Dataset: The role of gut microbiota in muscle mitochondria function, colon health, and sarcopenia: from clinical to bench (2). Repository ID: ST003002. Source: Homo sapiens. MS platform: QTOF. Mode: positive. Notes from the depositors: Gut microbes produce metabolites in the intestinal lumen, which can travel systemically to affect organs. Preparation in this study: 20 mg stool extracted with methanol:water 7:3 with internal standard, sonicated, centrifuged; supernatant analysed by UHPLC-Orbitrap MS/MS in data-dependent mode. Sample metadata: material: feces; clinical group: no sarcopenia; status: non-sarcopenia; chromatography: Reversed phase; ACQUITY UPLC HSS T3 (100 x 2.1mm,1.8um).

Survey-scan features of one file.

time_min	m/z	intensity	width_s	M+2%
3.43	320.188	3.5e2	2	-
3.43	472.280	1.2e3	3	-
3.43	98.962	4.4e2	5	-
3.43	323.148	3.4e2	6	-
3.45	232.154	4.5e2	2	-
3.45	213.112	3.3e2	6	-
3.47	184.096	1.2e3	6	-
3.47	229.143	3.1e2	2	-
3.48	561.192	6.6e2	2	-
3.48	68.995	3.5e2	8	-
3.48	265.105	6.4e2	24	-
3.48	211.095	3.0e2	5	-
3.49	374.160	8.2e2	3	-
3.49	111.044	2.9e2	4	-
3.50	318.181	8.2e2	4	-
3.50	72.081	4.0e2	22	-
3.52	603.358	5.9e2	5	-
3.52	121.101	5.5e2	5	-
3.53	174.055	1.3e3	3	-
3.53	128.050	1.2e3	2	-
3.53	344.254	9.3e2	7	-
3.53	106.505	7.9e2	2	-
3.53	170.117	6.4e2	3	-
3.53	283.152	6.3e2	9	-
3.53	210.112	6.2e2	3	-
3.53	215.176	5.1e2	2	-
3.53	236.029	4.8e2	2	-
3.53	283.115	3.9e2	30	-
3.53	77.039	3.6e2	6	-
3.53	271.039	3.3e2	2	-
3.54	225.111	1.2e3	23	-
3.54	85.065	4.8e2	38	-
3.54	285.130	3.4e2	8	-
3.54	239.089	3.2e2	4	-
3.55	313.156	6.7e2	3	-
3.55	191.107	5.9e2	8	-
3.55	153.091	4.3e2	42	-
3.55	107.086	4.1e2	11	-
3.56	345.141	7.6e2	3	-
3.56	207.100	7.0e2	44	-
